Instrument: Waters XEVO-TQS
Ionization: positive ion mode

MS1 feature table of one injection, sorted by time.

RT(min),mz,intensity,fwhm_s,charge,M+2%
13.08,466.049,1.3e6,28,-,-
13.08,466.113,1.0e6,22,-,-
13.08,449.341,9.4e5,16,-,-
13.08,167.795,4.4e5,25,-,-
13.08,192.123,4.4e5,22,-,-
13.08,596.375,3.3e5,25,-,-
13.13,284.758,6.5e5,32,-,-
13.13,59.786,6.3e5,28,-,-
13.13,149.868,6.2e5,38,-,-
13.18,164.850,1.3e6,38,-,-
13.18,433.146,9.9e5,98,-,-
13.18,448.957,8.8e5,38,-,-
13.18,493.190,8.6e5,35,-,-
13.18,359.018,6.8e5,35,-,-
13.18,181.239,6.6e5,25,-,-
13.18,284.886,6.4e5,16,-,-
13.18,96.025,5.8e5,19,-,-
13.18,449.213,3.2e5,19,-,-
13.23,120.098,2.8e6,16,-,-
13.23,285.207,8.1e5,16,-,-
13.23,192.251,8.0e5,41,-,-
13.23,180.727,7.4e5,38,-,-
13.23,465.921,6.9e5,95,-,-
13.23,367.083,6.7e5,25,-,-
13.23,199.869,6.1e5,35,-,-
13.23,191.418,5.6e5,25,-,-
13.23,492.870,4.3e5,35,-,-
13.23,423.032,3.9e5,35,-,-
13.29,514.826,1.5e6,41,-,-
13.29,166.898,1.3e6,47,-,-
13.29,432.570,1.2e6,57,-,-
13.29,262.736,1.1e6,22,-,-
13.29,180.599,7.4e5,19,-,-
13.29,429.817,6.9e5,70,-,-
13.29,423.288,6.4e5,28,-,-
13.29,492.934,5.6e5,28,-,-
13.29,96.089,4.3e5,44,-,-
13.29,178.870,3.8e5,19,-,-
13.34,119.842,1.2e6,16,-,-
13.34,279.125,1.0e6,117,-,-
13.34,179.190,9.4e5,25,-,-
13.34,278.741,6.3e5,57,-,-
13.34,437.115,5.5e5,38,-,-
13.34,436.923,4.1e5,19,-,-
13.34,262.800,4.1e5,25,-,-
13.39,190.970,1.1e6,63,-,-
13.39,396.274,1.0e6,32,-,-
13.39,358.953,9.7e5,51,-,-
13.39,59.722,4.4e5,38,-,-
13.39,178.678,3.6e5,28,-,-
13.45,394.866,2.1e6,22,-,-
13.45,167.410,1.9e6,19,-,-
13.45,279.317,1.1e6,13,-,-
13.45,59.979,8.8e5,123,-,-
13.45,358.825,8.3e5,38,-,-
13.45,432.442,6.3e5,41,-,-
13.45,59.018,5.8e5,28,-,-
13.50,395.314,2.3e6,19,-,-
13.50,140.201,1.0e6,28,-,-
13.50,150.253,7.5e5,25,-,-
13.50,448.829,6.3e5,22,-,-
13.50,179.062,4.0e5,16,-,-
13.55,148.908,1.6e6,57,-,-
13.55,395.442,1.6e6,28,-,-
13.55,466.369,1.3e6,25,-,-
13.55,59.850,1.1e6,32,-,-
13.55,59.914,9.7e5,38,-,-
13.55,422.776,9.6e5,28,-,-
13.55,492.742,8.5e5,28,-,-
13.55,465.985,8.3e5,57,-,-
13.55,60.235,7.4e5,54,-,-
13.55,493.062,6.3e5,51,-,-
13.55,269.330,5.8e5,66,-,-
13.55,493.382,5.7e5,32,-,-
13.55,465.793,5.4e5,41,-,-
13.55,366.955,4.8e5,25,-,-
13.55,120.354,4.1e5,28,-,-
13.55,301.915,4.1e5,22,-,-
13.60,231.175,2.1e6,66,-,-
13.60,432.954,1.0e6,28,-,-
13.60,140.265,8.4e5,25,-,-
13.60,430.073,8.2e5,32,-,-
13.60,119.137,6.1e5,63,-,-
13.60,395.890,4.1e5,41,-,-
13.66,167.218,1.8e6,22,-,-
13.66,149.164,1.7e6,32,-,-
13.66,166.578,1.2e6,51,-,-
13.66,432.634,7.6e5,35,-,-
13.66,359.210,6.8e5,25,-,-
13.66,119.329,6.5e5,32,-,-
13.71,395.250,1.6e6,44,-,-
13.71,432.890,1.4e6,38,-,-
13.71,359.146,1.1e6,60,-,-
13.71,269.266,1.1e6,47,-,-
13.71,95.769,7.2e5,22,-,-
13.71,161.905,7.1e5,28,-,-
13.71,140.329,6.8e5,28,-,-
13.71,359.082,5.6e5,22,-,-
13.71,530.636,4.8e5,19,-,-
13.71,481.091,4.7e5,28,-,-
13.71,198.973,4.0e5,41,-,-
13.76,120.226,1.9e6,22,-,-
13.76,278.933,9.3e5,51,-,-
13.76,359.274,7.8e5,32,-,-
13.76,423.288,6.9e5,19,-,-
13.76,433.338,6.2e5,19,-,-
13.76,284.566,4.3e5,28,-,-
13.81,119.778,1.6e6,32,-,-
13.81,191.290,8.5e5,60,-,-
13.81,161.777,7.9e5,28,-,-
13.81,149.356,7.5e5,13,-,-
13.87,148.972,1.6e6,32,-,-
13.87,140.137,1.3e6,70,-,-
13.87,180.663,1.2e6,19,-,-
13.87,118.881,5.3e5,47,-,-
13.87,366.699,5.3e5,32,-,-
13.87,465.729,3.9e5,28,-,-
13.92,180.983,1.5e6,16,-,-
13.92,120.290,1.5e6,28,-,-
13.92,466.497,1.5e6,22,-,-
13.92,178.934,1.2e6,28,-,-
13.92,119.073,1.1e6,25,-,-
13.92,527.628,3.4e5,25,-,-
13.97,167.026,1.5e6,22,-,-
13.97,191.162,1.4e6,22,-,-
13.97,191.034,1.3e6,16,-,-
13.97,285.015,6.5e5,47,-,-
13.97,284.758,6.1e5,35,-,-
13.97,396.402,5.9e5,35,-,-
13.97,118.945,5.5e5,38,-,-
14.03,230.919,2.7e6,25,-,-
14.03,394.674,1.2e6,28,-,-
14.03,191.354,9.5e5,44,-,-
14.03,179.190,7.5e5,32,-,-
14.03,432.954,7.0e5,51,-,-
14.03,396.082,5.1e5,25,-,-
14.03,359.338,3.3e5,35,-,-
14.08,515.082,1.1e6,57,-,-
14.08,59.786,7.2e5,63,-,-
14.08,466.305,7.1e5,38,-,-
14.08,191.931,6.4e5,51,-,-
14.08,279.445,5.6e5,28,-,-
14.08,509.065,5.2e5,16,-,-
14.13,394.994,2.0e6,16,-,-
14.13,119.970,1.6e6,22,-,-
14.13,432.762,1.4e6,38,-,-
14.13,166.834,1.4e6,66,-,-
14.13,493.318,1.3e6,13,-,-
14.13,278.869,1.0e6,82,-,-
14.13,422.520,9.2e5,79,-,-
14.13,492.806,7.8e5,25,-,-
14.13,59.082,7.3e5,16,-,-
14.13,435.194,6.7e5,32,-,-
14.13,515.274,5.9e5,35,-,-
14.13,515.850,5.8e5,28,-,-
14.13,493.254,5.5e5,25,-,-
14.13,150.125,4.6e5,25,-,-
14.13,200.253,3.7e5,32,-,-
14.18,166.962,2.0e6,73,-,-
14.18,359.210,7.1e5,32,-,-
14.18,150.189,5.7e5,28,-,-
14.18,396.466,3.8e5,32,-,-
14.24,466.049,1.1e6,32,-,-
14.24,433.274,9.1e5,28,-,-
14.24,492.934,7.9e5,13,-,-
14.24,596.567,7.5e5,25,-,-
14.24,119.201,5.9e5,44,-,-
14.24,530.700,5.3e5,16,-,-
14.24,530.892,4.5e5,32,-,-
14.29,139.689,1.7e6,25,-,-
14.29,140.073,1.2e6,51,-,-
14.29,279.061,1.1e6,19,-,-
14.29,199.741,7.7e5,41,-,-
14.29,439.035,7.7e5,41,-,-
14.29,432.698,7.3e5,54,-,-
14.29,161.841,7.0e5,19,-,-
14.29,433.082,5.3e5,25,-,-
14.34,279.381,2.4e6,19,-,-
14.34,465.857,1.2e6,19,-,-
14.34,139.625,8.4e5,38,-,-
14.34,157.743,6.0e5,16,-,-
14.34,190.778,6.0e5,41,-,-
14.39,395.570,1.3e6,25,-,-
14.39,167.346,6.8e5,28,-,-
14.39,157.935,6.4e5,28,-,-
14.39,119.586,5.9e5,25,-,-
14.45,167.090,2.0e6,25,-,-
14.45,191.098,1.1e6,51,-,-
14.45,492.870,9.3e5,38,-,-
14.45,149.356,8.6e5,38,-,-
14.45,515.146,6.2e5,38,-,-
14.45,493.446,5.5e5,54,-,-
14.45,430.201,4.5e5,32,-,-
14.50,230.727,2.1e6,47,-,-
14.50,190.906,1.1e6,32,-,-
14.50,119.650,9.6e5,85,-,-
14.50,351.016,8.2e5,32,-,-
14.50,158.063,7.9e5,38,-,-
14.50,515.210,7.1e5,19,-,-
14.50,140.265,6.0e5,41,-,-
14.50,514.826,6.0e5,16,-,-
14.61,432.506,8.3e5,47,-,-
14.61,596.887,6.3e5,22,-,-
14.61,351.144,5.2e5,38,-,-
14.66,140.009,1.6e6,60,-,-
14.66,60.107,1.4e6,16,-,-
14.66,432.826,9.8e5,25,-,-
14.66,118.817,6.4e5,22,-,-
14.71,191.226,1.3e6,16,-,-
14.76,395.122,1.7e6,112,-,-
14.76,421.816,1.5e6,44,-,-
14.76,395.506,1.1e6,16,-,-
14.76,422.968,1.1e6,13,-,-
14.76,514.569,1.1e6,9,-,-
14.76,278.677,9.3e5,13,-,-
14.87,268.818,2.2e6,45,-,-
14.87,422.456,1.8e6,19,-,-
14.87,394.738,1.6e6,19,-,-
14.87,394.802,1.5e6,90,-,-
14.87,268.690,1.3e6,52,-,-
14.92,358.890,4.8e6,19,-,-
14.92,359.274,3.8e6,16,-,-
14.92,269.138,3.6e6,13,-,-
14.92,269.074,3.5e6,13,-,-
14.92,269.394,3.4e6,9,-,-
14.92,268.882,3.2e6,19,-,-
14.92,269.010,3.1e6,13,-,-
14.92,269.266,3.1e6,13,-,-
14.92,269.458,2.8e6,32,-,-
14.92,268.946,2.6e6,35,-,-
14.92,149.036,2.4e6,22,-,-
14.92,449.341,2.0e6,22,-,-
14.92,422.392,1.7e6,93,-,-
14.92,395.442,1.6e6,38,-,-
14.92,514.954,1.4e6,41,-,-
14.92,351.080,1.2e6,28,-,-
14.97,269.778,3.4e6,96,-,-
14.97,267.538,2.3e6,90,-,-
14.97,252.557,1.8e6,32,-,-
14.97,421.880,1.8e6,25,-,-
14.97,138.985,1.6e6,28,-,-
14.97,421.752,1.3e6,85,-,-
15.03,252.685,2.5e6,61,-,-
15.03,252.941,2.0e6,71,-,-
15.03,252.877,1.8e6,96,-,-
15.03,251.981,1.7e6,25,-,-
15.03,374.381,1.6e6,30,-,-
15.03,268.626,1.4e6,68,-,-
15.08,391.281,4.3e6,19,-,-
15.08,148.972,3.5e6,25,-,-
15.08,149.228,3.1e6,25,-,-
15.08,391.409,2.7e6,9,-,-
15.08,148.908,2.6e6,28,-,-
15.08,148.780,2.6e6,22,-,-
15.08,251.085,2.6e6,74,-,-
15.08,58.826,1.6e6,33,-,-
15.08,395.250,1.6e6,99,-,-
15.08,167.218,1.5e6,22,-,-
15.13,251.149,2.4e6,93,-,-
15.13,181.367,2.2e6,39,-,-
15.13,374.317,2.2e6,26,-,-
15.13,374.125,2.0e6,30,-,-
15.13,374.189,1.9e6,16,-,-
15.13,347.047,1.8e6,33,-,-
15.13,252.813,1.8e6,64,-,-
15.13,346.919,1.7e6,33,-,-
15.13,145.003,1.7e6,32,-,-
15.13,267.474,1.5e6,83,-,-
15.13,266.321,1.4e6,13,-,-
15.19,178.934,4.7e6,26,-,-
15.19,346.022,4.6e6,26,-,-
15.19,178.870,4.4e6,87,-,-
15.19,178.678,4.4e6,49,-,-
15.19,306.460,4.3e6,17,-,-
15.19,268.050,4.3e6,80,-,-
15.19,268.178,4.3e6,49,-,-
15.19,118.433,4.3e6,30,-,-
15.19,306.204,4.2e6,9,-,-
15.19,348.007,4.0e6,16,-,-
15.19,305.820,4.0e6,13,-,-
15.19,306.076,3.9e6,9,-,-
15.19,239.882,3.9e6,17,-,-
15.19,348.199,3.9e6,22,-,-
15.19,348.519,3.8e6,13,-,-
15.19,305.756,3.7e6,13,-,-
15.19,306.012,3.7e6,9,-,-
15.19,181.175,3.5e6,30,-,-
15.19,161.905,3.5e6,30,-,-
15.19,240.330,3.5e6,13,-,-
15.19,348.263,3.3e6,19,-,-
15.19,240.458,3.3e6,17,-,-
15.19,161.713,3.1e6,45,-,-
15.19,306.140,3.0e6,23,-,-
15.19,334.692,2.9e6,13,-,-
15.19,306.268,2.9e6,17,-,-
15.19,162.225,2.8e6,23,-,-
15.19,162.033,2.8e6,45,-,-
15.19,161.777,2.8e6,26,-,-
15.19,306.396,2.7e6,20,-,-
15.19,348.455,2.6e6,20,-,-
15.19,305.884,2.4e6,13,-,-
15.19,144.811,2.2e6,77,-,-
15.19,59.338,2.1e6,16,-,-
15.19,250.637,2.0e6,80,-,-
15.19,118.497,1.8e6,45,-,-
15.19,251.213,1.8e6,71,-,-
15.19,268.370,1.7e6,71,-,-
15.19,163.953,1.7e6,17,-,-
15.19,60.043,1.6e6,58,-,-
15.19,145.195,1.4e6,33,-,-
15.19,268.562,1.4e6,42,-,-
15.19,164.081,1.3e6,45,-,-
15.19,162.353,1.3e6,38,-,-
15.24,179.254,4.6e6,80,-,-
15.24,361.834,4.3e6,17,-,-
15.24,306.332,4.3e6,13,-,-
15.24,362.474,4.3e6,14,-,-
15.24,179.190,4.2e6,33,-,-
15.24,362.026,4.0e6,17,-,-
15.24,362.218,3.8e6,17,-,-
15.24,180.919,3.8e6,30,-,-
15.24,240.074,3.8e6,13,-,-
15.24,362.090,3.6e6,17,-,-
15.24,240.010,3.5e6,13,-,-
15.24,180.855,3.5e6,33,-,-
15.24,362.538,3.4e6,17,-,-
15.24,240.394,3.2e6,20,-,-
15.24,162.097,3.2e6,49,-,-
15.24,58.954,3.1e6,26,-,-
15.24,179.382,2.9e6,52,-,-
15.24,161.841,2.8e6,42,-,-
15.24,163.825,2.7e6,36,-,-
15.24,117.601,2.7e6,61,-,-
15.24,362.666,2.6e6,14,-,-
15.24,180.663,2.6e6,45,-,-
15.24,59.018,2.4e6,36,-,-
15.24,178.550,2.2e6,39,-,-
15.24,306.588,1.8e6,20,-,-
15.24,253.197,1.7e6,83,-,-
15.24,161.584,1.5e6,26,-,-
15.24,144.875,1.4e6,49,-,-
15.24,163.889,1.1e6,36,-,-
15.29,178.806,4.4e6,33,-,-
15.29,180.791,3.1e6,30,-,-
15.29,422.200,2.8e6,36,-,-
15.29,338.212,2.2e6,42,-,-
15.29,338.276,2.0e6,42,-,-
15.29,421.944,1.8e6,68,-,-
15.29,422.072,1.8e6,99,-,-
15.29,167.154,1.7e6,52,-,-
15.29,252.493,1.5e6,77,-,-
15.29,59.786,1.2e6,36,-,-
15.34,722.343,4.8e6,17,-,-
15.34,720.871,4.7e6,11,-,-
15.34,722.599,4.1e6,14,-,-
15.34,178.742,4.0e6,93,-,-
15.34,179.318,3.8e6,58,-,-
15.34,268.114,3.5e6,87,-,-
15.34,458.111,3.1e6,14,-,-
15.34,268.242,3.0e6,93,-,-
15.34,458.175,2.8e6,14,-,-
15.34,458.303,2.8e6,17,-,-
15.34,458.239,2.4e6,26,-,-
15.34,458.559,2.3e6,20,-,-
15.34,422.136,2.2e6,64,-,-
15.34,458.431,2.0e6,23,-,-
15.34,722.855,1.9e6,14,-,-
15.34,376.045,1.5e6,17,-,-
15.42,458.047,2.9e6,14,-,-
15.42,253.069,2.5e6,64,-,-
15.42,337.956,2.5e6,36,-,-
15.42,458.367,2.4e6,17,-,-
15.42,161.649,1.9e6,74,-,-
15.42,162.289,1.8e6,36,-,-
15.42,253.261,1.6e6,42,-,-
15.42,486.468,1.6e6,17,-,-
15.42,486.532,1.4e6,20,-,-
15.42,59.850,1.1e6,39,-,-
15.47,395.058,2.2e6,71,-,-
15.47,338.404,2.2e6,36,-,-
15.47,422.008,2.2e6,109,-,-
15.47,422.264,2.1e6,87,-,-
15.47,394.994,1.9e6,14,-,-
15.47,368.172,1.8e6,42,-,-
15.47,271.955,1.7e6,96,-,-
15.52,338.340,1.9e6,39,-,-
15.52,368.236,1.8e6,28,-,-
15.52,366.955,1.6e6,41,-,-
15.52,514.377,1.6e6,28,-,-
15.52,514.313,1.5e6,16,-,-
15.52,367.083,1.5e6,47,-,-
15.52,763.371,1.4e6,22,-,-
15.52,313.886,1.3e6,22,-,-
15.52,367.340,1.2e6,33,-,-
15.52,421.816,1.1e6,35,-,-
15.57,267.730,3.8e6,87,-,-
15.57,763.435,2.1e6,13,-,-
15.57,422.456,1.7e6,33,-,-
15.57,368.620,1.5e6,19,-,-
15.63,267.794,4.0e6,90,-,-
